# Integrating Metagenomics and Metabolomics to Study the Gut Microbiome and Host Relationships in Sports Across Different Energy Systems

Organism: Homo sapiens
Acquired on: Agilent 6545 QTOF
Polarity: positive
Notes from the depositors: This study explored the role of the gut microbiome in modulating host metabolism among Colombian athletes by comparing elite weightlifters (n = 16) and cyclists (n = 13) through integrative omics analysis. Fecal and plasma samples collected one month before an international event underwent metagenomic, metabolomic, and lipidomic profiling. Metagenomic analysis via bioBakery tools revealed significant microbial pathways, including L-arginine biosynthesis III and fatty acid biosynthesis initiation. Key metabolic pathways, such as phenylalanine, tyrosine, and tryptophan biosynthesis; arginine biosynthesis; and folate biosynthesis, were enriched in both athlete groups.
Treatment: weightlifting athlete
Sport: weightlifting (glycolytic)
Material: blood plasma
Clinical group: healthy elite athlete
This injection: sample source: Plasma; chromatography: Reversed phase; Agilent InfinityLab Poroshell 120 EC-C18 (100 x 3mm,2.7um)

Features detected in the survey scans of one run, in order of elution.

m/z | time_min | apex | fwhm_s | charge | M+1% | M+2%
1086.681 | 9.45 | 1.4e3 | 8 | - | - | -
1024.763 | 9.45 | 1.4e3 | 8 | - | - | -
915.688 | 9.45 | 1.3e3 | 7 | - | - | -
966.232 | 9.45 | 1.2e3 | 9 | 3 | 252 | -
1024.488 | 9.45 | 1.2e3 | 10 | - | - | -
520.339 | 9.45 | 1.2e3 | 17 | - | - | -
1079.062 | 9.47 | 7.7e3 | 9 | 1 | 14 | -
1015.818 | 9.47 | 6.1e3 | 7 | - | - | -
1078.998 | 9.47 | 5.2e3 | 10 | 2 | 82 | -
1078.936 | 9.47 | 4.9e3 | 7 | 2 | 167 | -
1079.562 | 9.47 | 4.6e3 | 9 | 1 | 39 | -
1079.627 | 9.47 | 3.7e3 | 4 | 1 | 57 | -
1078.872 | 9.47 | 3.2e3 | 8 | - | - | -
959.447 | 9.47 | 3.0e3 | 13 | - | - | -
966.615 | 9.47 | 2.7e3 | 8 | - | - | -
1071.179 | 9.47 | 2.6e3 | 12 | - | - | -
1087.701 | 9.47 | 2.5e3 | 10 | - | - | -
1016.058 | 9.47 | 2.4e3 | 7 | 1 | 63 | -
959.337 | 9.47 | 2.2e3 | 11 | - | - | -
1071.246 | 9.47 | 2.2e3 | 12 | - | - | -
1071.309 | 9.47 | 2.1e3 | 12 | - | - | -
966.782 | 9.47 | 1.8e3 | 8 | - | - | -
1082.743 | 9.47 | 1.8e3 | 6 | - | - | -
1080.502 | 9.47 | 1.7e3 | 11 | - | - | -
959.667 | 9.47 | 1.7e3 | 5 | - | - | -
1071.122 | 9.47 | 1.7e3 | 17 | - | - | -
1086.053 | 9.47 | 1.6e3 | 14 | - | - | -
1026.590 | 9.47 | 1.5e3 | 9 | 1 | 54 | -
288.155 | 9.47 | 1.5e3 | 8 | - | - | -
1022.946 | 9.47 | 1.3e3 | 11 | - | - | -
1008.232 | 9.47 | 1.2e3 | 11 | - | - | -
1079.189 | 9.49 | 8.5e3 | 10 | - | - | -
1016.117 | 9.49 | 3.0e3 | 6 | - | - | -
1008.172 | 9.49 | 1.6e3 | 11 | - | - | -
1026.475 | 9.49 | 1.5e3 | 9 | - | - | -
1079.811 | 9.49 | 1.5e3 | 14 | - | - | -
969.442 | 9.49 | 1.5e3 | 6 | - | - | -
1081.431 | 9.49 | 1.4e3 | 6 | 1 | 99 | -
1018.949 | 9.49 | 1.3e3 | 7 | - | - | -
1018.884 | 9.49 | 1.3e3 | 15 | - | - | -
